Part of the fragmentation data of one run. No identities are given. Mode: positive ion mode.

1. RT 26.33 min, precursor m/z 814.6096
87.1110 <4.00>
125.0630 <3.67>
184.0830 <100.00>
185.1080 <42.07>
186.0641 <47.46>
187.1021 <8.09>
526.4180 <2.10>

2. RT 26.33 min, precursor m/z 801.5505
86.0630 <18.44>
87.0741 <2.03>
103.9650 <3.63>
125.0781 <2.39>
162.9791 <2.39>
164.9031 <2.97>
184.0560 <100.00>
184.9821 <19.67>
186.0700 <18.51>
198.2450 <3.65>
478.2930 <2.36>
504.4290 <11.51>
578.6490 <2.43>
618.3240 <2.33>
741.5160 <2.91>
742.4270 <3.00>

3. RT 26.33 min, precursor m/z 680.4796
68.9551 <3.78>
92.9830 <3.99>
142.8710 <2.69>
168.1490 <3.07>
170.0200 <6.54>
184.0501 <12.30>
220.9930 <2.71>
225.1080 <5.83>
232.2491 <5.05>
239.1710 <4.81>
239.9370 <2.70>
264.1681 <16.64>
275.2971 <3.58>
295.1590 <4.52>
296.0540 <5.80>
299.8750 <4.20>
337.3970 <4.95>
401.2840 <2.94>
419.0620 <2.67>
433.3050 <4.14>
495.4680 <7.12>
496.3360 <3.19>
497.1460 <24.76>
499.3940 <2.96>
552.5480 <24.98>
553.3580 <93.80>
553.8750 <3.06>
570.4210 <2.92>
593.6511 <5.37>
608.4860 <42.16>
609.4120 <100.00>
611.2060 <2.65>
611.6120 <3.93>
664.6570 <5.21>
665.4500 <65.58>
665.9050 <10.53>

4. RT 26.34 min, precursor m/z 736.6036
86.0441 <4.65>
184.0251 <100.00>
185.0331 <27.29>
186.0630 <11.14>

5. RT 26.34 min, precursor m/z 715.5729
68.9980 <4.93>
86.0541 <5.89>
100.0281 <3.17>
125.0670 <3.26>
162.2010 <3.60>
184.0960 <100.00>
196.9210 <4.15>
299.0231 <4.76>
356.6800 <8.17>
379.3180 <3.54>
383.7440 <4.23>
384.9060 <7.71>
399.8240 <3.79>
409.2740 <9.72>
427.0180 <5.22>
427.4080 <3.34>
430.4930 <5.36>
431.0321 <3.01>
441.7561 <18.32>
442.3681 <4.41>
468.7540 <8.69>
469.3571 <3.81>
483.9211 <7.22>
494.5940 <3.55>
496.5280 <3.45>
510.8071 <7.51>
514.1780 <3.10>
514.6620 <4.56>
532.4340 <3.68>
542.9750 <3.39>
549.8710 <5.01>
563.8340 <3.11>
564.8391 <7.65>
569.5410 <5.69>
578.9110 <23.58>
608.8600 <5.57>

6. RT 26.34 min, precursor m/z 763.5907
184.1730 <100.00>
184.9640 <64.84>
185.9540 <51.07>
187.0730 <6.58>

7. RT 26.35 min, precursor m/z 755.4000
86.0761 <5.16>
183.9530 <100.00>
184.9821 <26.66>
186.0220 <11.58>
570.5961 <6.85>

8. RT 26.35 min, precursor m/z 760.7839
184.0740 <22.28>
184.9560 <100.00>
186.1540 <12.41>

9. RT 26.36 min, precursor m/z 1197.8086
85.9560 <16.15>
87.0411 <3.81>
130.9170 <2.86>
146.9361 <37.87>
232.1880 <3.77>
255.8000 <5.31>
265.0340 <4.85>
362.0550 <9.06>
364.8370 <5.71>
462.7080 <3.60>
474.2740 <3.86>
478.3751 <44.87>
504.4070 <100.00>
504.9840 <3.29>
526.3240 <4.09>
553.1740 <2.86>
571.3130 <5.45>
577.4620 <5.19>
578.4060 <5.09>
597.1470 <24.88>
598.5830 <2.84>
599.5760 <39.75>
631.4391 <6.97>
685.3640 <5.39>
691.7270 <7.72>
698.0090 <6.32>
706.9850 <2.92>
723.4830 <24.44>
723.9570 <4.52>
725.2161 <3.69>
727.9720 <5.53>
782.6010 <16.08>
831.0590 <2.94>
853.4310 <8.49>
999.4821 <5.16>
1000.4090 <2.81>

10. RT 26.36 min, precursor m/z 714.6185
71.0190 <3.83>
84.9131 <3.65>
93.0340 <4.57>
97.1120 <6.24>
141.1460 <3.03>
148.9101 <2.68>
183.9400 <100.00>
185.2220 <15.87>
203.0450 <2.81>
237.2051 <6.34>
243.2040 <5.08>
246.2090 <2.96>
264.2980 <5.46>
299.0600 <3.96>
355.8830 <6.01>
356.3980 <3.07>
364.0110 <2.82>
377.9880 <3.06>
386.2520 <2.59>
397.8030 <2.65>
399.4510 <3.73>
404.4010 <6.71>
429.8790 <2.81>
440.7201 <7.14>
451.9470 <2.67>
467.7320 <11.71>
510.1220 <5.83>
571.9971 <4.30>
573.5090 <12.88>
573.8481 <8.67>
577.6680 <2.77>
604.9360 <3.16>
615.0680 <4.06>
678.0640 <3.69>
697.5601 <2.91>
714.6250 <15.76>

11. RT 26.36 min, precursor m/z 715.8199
85.9781 <11.58>
102.0520 <8.89>
184.1060 <100.00>
184.9661 <15.43>
279.3340 <8.67>
349.2870 <6.30>
356.9831 <38.38>
384.7120 <70.56>
398.7140 <11.59>
399.6761 <30.79>
415.4750 <7.73>
426.8210 <92.82>
440.8340 <10.53>
442.5260 <7.40>
457.9261 <9.52>
469.1411 <10.79>
478.8891 <6.52>
479.8770 <11.12>
495.7360 <9.52>
509.8020 <11.27>
510.9230 <43.48>
512.1021 <8.36>
514.8440 <18.81>
515.3340 <6.54>
522.0261 <12.51>
530.2600 <9.07>
533.6250 <11.10>
542.8401 <25.27>
543.6350 <6.59>
552.9320 <6.85>
564.7090 <7.57>
578.9120 <14.66>
591.9890 <6.67>
605.8800 <9.13>
606.3230 <12.35>
617.9800 <6.59>

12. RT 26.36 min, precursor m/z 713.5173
69.0811 <2.23>
80.9610 <2.83>
83.0210 <3.54>
86.0400 <13.09>
95.0971 <3.29>
104.0380 <3.34>
124.8520 <2.40>
184.0661 <100.00>
225.1261 <3.05>
226.0941 <3.99>
247.1551 <2.72>
283.1310 <2.62>
369.4000 <2.38>
373.0330 <2.07>
513.5400 <2.13>
530.4890 <6.39>
570.4400 <4.56>
571.5490 <14.54>
572.4930 <42.07>
572.8750 <31.25>
622.7300 <2.11>
625.4550 <2.27>
652.5310 <3.81>
654.4460 <2.39>
677.7711 <2.06>

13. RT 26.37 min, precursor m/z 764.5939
125.0370 <2.59>
184.1261 <100.00>
185.0771 <55.18>
186.0630 <55.91>
187.0611 <13.10>
188.0450 <2.48>

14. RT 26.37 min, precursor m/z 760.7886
86.8950 <39.97>
88.9570 <100.00>
91.9000 <4.04>
93.8650 <4.09>
98.8770 <24.10>
101.0120 <4.34>
104.8900 <9.93>
107.0010 <13.17>
128.0520 <23.61>
186.0680 <2.63>
313.2430 <3.51>
445.3120 <2.75>
478.3491 <23.00>
496.3880 <40.65>
504.3930 <16.44>
522.3621 <2.43>

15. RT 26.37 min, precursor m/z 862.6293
86.1040 <12.43>
104.1380 <2.14>
124.9910 <4.63>
184.0470 <100.00>
242.0771 <9.83>
282.0440 <7.37>
283.9640 <2.36>
286.0420 <7.32>
314.0500 <2.43>
478.3130 <9.64>
496.0921 <3.76>
504.3850 <14.33>
552.3120 <10.86>

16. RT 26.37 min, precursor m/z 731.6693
125.0891 <5.21>
184.0050 <100.00>

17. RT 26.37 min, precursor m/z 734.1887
86.0801 <4.40>
184.0181 <100.00>
185.1040 <36.89>
186.0260 <17.20>
314.1970 <3.02>

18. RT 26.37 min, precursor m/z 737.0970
124.8730 <10.32>
147.1710 <6.15>
158.9910 <6.82>
162.8760 <4.61>
184.0950 <100.00>
185.0520 <68.36>
186.0821 <29.25>
220.1071 <6.36>
322.0211 <12.43>
356.7680 <8.88>
372.3830 <3.78>
422.9700 <5.33>
428.0470 <4.79>
445.8190 <5.75>
469.2010 <3.85>
474.8361 <5.57>
485.5610 <3.31>
488.8030 <2.94>
491.4140 <3.88>
505.4380 <6.46>
538.9970 <5.38>
564.0790 <7.11>
568.3420 <8.91>
573.4470 <7.24>
584.9890 <2.64>
603.0550 <6.88>
608.4230 <7.44>
620.5090 <6.76>
659.1500 <8.02>
680.8690 <4.84>
719.1040 <13.94>
720.2460 <7.77>

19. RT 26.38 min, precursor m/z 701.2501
73.0811 <2.22>
85.1071 <2.68>
86.0810 <4.38>
91.0490 <3.27>
125.0130 <3.95>
166.8740 <2.36>
184.0220 <100.00>
184.9790 <23.35>
222.8850 <5.96>
224.7700 <3.41>
227.1020 <4.11>
238.9351 <3.48>
239.9360 <2.67>
241.1540 <4.52>
294.1060 <2.35>
297.1370 <2.52>
299.0140 <9.00>
314.3410 <2.14>
337.3300 <4.37>
338.1870 <8.78>
354.9590 <8.86>
359.1580 <3.60>
371.2160 <2.60>
373.1750 <2.82>
428.7791 <2.74>
467.2660 <2.04>
561.7850 <12.81>
685.8840 <2.29>

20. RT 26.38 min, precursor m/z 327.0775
56.9420 <8.43>
72.9951 <9.48>
80.9830 <3.45>
84.9530 <3.11>
90.9870 <7.68>
98.9770 <29.42>
109.1121 <2.84>
136.9950 <4.76>
153.0070 <5.90>
153.9301 <4.35>
174.9820 <4.55>
177.1691 <2.06>
180.9500 <2.69>
221.0690 <77.49>
225.0621 <35.69>
228.1340 <3.61>
228.9270 <3.54>
230.0261 <4.05>
234.0480 <8.63>
238.9951 <100.00>
240.3050 <2.62>
250.2811 <2.29>
251.1390 <4.68>
252.1360 <3.03>

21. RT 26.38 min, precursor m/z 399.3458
57.0510 <95.41>
71.0481 <76.27>
80.9921 <17.03>
84.9360 <81.01>
97.0901 <17.93>
99.0500 <38.55>
101.0441 <76.51>
101.9030 <19.82>
111.0230 <98.63>
111.9690 <15.83>
117.0261 <23.43>
119.1091 <29.59>
123.0911 <33.42>
129.0381 <35.50>
130.0161 <17.42>
152.9300 <14.43>
155.1251 <21.23>
165.1741 <57.42>
171.1180 <14.29>
199.0320 <79.98>
199.9741 <70.75>
201.9330 <13.35>
203.1151 <15.65>
238.8270 <19.34>
239.2661 <59.77>
249.2960 <92.09>
256.1620 <29.42>
267.0430 <100.00>
276.9630 <20.21>
277.3460 <50.39>
283.1711 <15.73>
295.1000 <41.06>
311.2500 <36.45>
337.2350 <16.85>
372.7590 <50.88>
382.2771 <19.25>

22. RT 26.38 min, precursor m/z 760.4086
85.8790 <12.38>
87.0510 <100.00>
87.9270 <77.10>
89.8710 <3.67>
94.0280 <26.78>
96.9670 <10.37>
101.8870 <5.40>
104.8930 <22.45>
106.9220 <25.54>
115.8400 <2.25>
118.0800 <2.23>
120.0300 <2.78>
120.8320 <2.52>
132.8270 <2.93>
142.1500 <2.16>
144.9940 <3.04>
185.9820 <8.50>
265.2680 <2.08>
313.2280 <5.57>
419.1530 <3.69>
445.2980 <5.26>
478.4180 <40.70>
496.3920 <89.11>
504.3930 <39.62>
522.3851 <9.61>
577.6100 <44.09>

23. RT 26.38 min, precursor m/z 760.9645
86.9930 <100.00>
97.9890 <19.90>
105.8660 <7.00>
125.8460 <46.56>
185.9320 <5.44>
313.2480 <4.05>
419.3000 <2.37>
445.3190 <2.58>
478.3760 <17.47>
496.4290 <36.25>
504.4130 <18.43>
522.4130 <3.67>
577.6121 <17.40>

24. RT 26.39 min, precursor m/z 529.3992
81.0580 <4.34>
86.0770 <2.27>
104.1250 <75.59>
105.0780 <25.22>
119.0070 <2.26>
123.1260 <3.44>
184.0880 <100.00>
185.0300 <27.73>
229.0621 <2.56>
236.1731 <9.12>
247.1250 <2.11>
258.0751 <5.78>
264.2350 <14.82>
265.1001 <3.45>
308.2850 <3.03>
313.1750 <6.45>
336.1830 <2.60>
339.2820 <2.30>
342.1611 <2.58>
369.3560 <8.46>
404.0090 <2.71>
453.2950 <2.43>
459.4841 <2.52>
471.2211 <2.85>
474.2840 <2.09>
477.1340 <2.26>
488.2570 <2.13>
495.4271 <3.37>
502.2841 <2.35>
512.3901 <23.03>
512.9570 <2.28>

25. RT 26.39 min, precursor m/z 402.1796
54.9851 <5.44>
56.9420 <6.19>
73.0310 <8.36>
90.9730 <19.15>
91.9271 <5.15>
99.0401 <100.00>
100.0630 <39.79>
128.9031 <10.78>
137.0271 <3.89>
149.0330 <23.63>
150.0301 <10.76>
156.8901 <10.94>
167.0970 <8.81>
168.1040 <9.40>
171.0660 <26.27>
185.1280 <9.01>
202.1281 <3.61>
221.0000 <24.72>
222.0771 <49.85>
225.0160 <73.58>
226.0220 <74.02>
226.9490 <13.35>
227.9220 <10.61>
230.0321 <3.52>
239.0860 <46.75>
240.0590 <54.69>
282.0351 <4.50>
295.0901 <25.37>
296.1520 <67.82>
297.0861 <3.83>
298.7831 <4.72>
299.1610 <3.76>
300.0790 <30.59>
313.1830 <3.47>
314.0410 <26.88>
385.3170 <3.80>

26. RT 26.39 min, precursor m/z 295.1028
57.0071 <87.99>
73.0960 <26.10>
80.8971 <17.66>
83.0171 <32.18>
84.1021 <11.19>
85.0550 <13.67>
86.9580 <21.63>
88.9601 <16.42>
92.0320 <16.76>
92.9480 <25.68>
94.9090 <11.26>
98.9150 <34.01>
100.9060 <12.63>
106.0950 <18.51>
107.0951 <13.33>
111.1360 <11.36>
129.1731 <11.28>
132.9831 <39.11>
139.0410 <22.88>
157.9860 <13.22>
164.1911 <11.19>
180.9550 <16.92>
199.9690 <11.60>
200.8690 <10.94>
212.2401 <11.66>
216.0020 <10.66>
216.9291 <13.89>
225.2680 <9.31>
226.0621 <41.63>
226.9900 <76.07>
228.0210 <100.00>
229.8700 <14.51>
266.0540 <14.06>
281.0600 <20.41>
281.9940 <53.37>
284.2590 <9.64>

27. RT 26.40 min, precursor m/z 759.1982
86.8720 <32.76>
87.8670 <8.31>
183.9790 <100.00>
497.3780 <2.88>

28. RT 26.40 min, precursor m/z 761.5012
125.1401 <2.73>
184.1810 <100.00>
185.0060 <48.83>
185.9790 <35.62>
187.0310 <4.94>

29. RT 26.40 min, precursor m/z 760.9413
184.0270 <38.99>
184.7800 <100.00>

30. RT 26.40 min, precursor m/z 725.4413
66.9800 <10.81>
79.0021 <8.39>
81.0660 <19.15>
84.9750 <18.51>
90.9550 <9.06>
91.9091 <11.47>
92.9601 <9.08>
95.1320 <31.35>
97.0490 <13.04>
109.1160 <15.53>
120.0371 <8.09>
122.9511 <8.65>
130.0431 <9.85>
135.0651 <12.96>
147.0520 <84.52>
147.9880 <7.29>
149.0140 <8.50>
157.0331 <14.73>
171.0300 <7.48>
177.2100 <7.71>
184.0910 <9.95>
202.1211 <6.63>
240.1831 <6.54>
266.2041 <13.57>
267.2931 <15.26>
361.3020 <34.13>
362.3051 <100.00>
364.2440 <42.36>
365.3240 <26.20>
542.4700 <40.09>
578.9700 <11.90>
579.5521 <60.30>
584.5380 <52.00>
599.5380 <12.87>
601.4440 <89.11>
666.5270 <16.71>

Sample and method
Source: Homo sapiens
Mass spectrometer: Orbitrap Eclipse
Study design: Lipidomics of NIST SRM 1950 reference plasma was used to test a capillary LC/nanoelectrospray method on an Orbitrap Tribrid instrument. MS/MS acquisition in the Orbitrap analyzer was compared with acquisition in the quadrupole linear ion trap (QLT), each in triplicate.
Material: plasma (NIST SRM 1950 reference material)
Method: MS/MS in quadrupole linear ion trap
Dataset: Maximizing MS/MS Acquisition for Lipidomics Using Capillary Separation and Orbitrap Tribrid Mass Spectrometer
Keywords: lipidomics, nanoLC, tribrid instrument
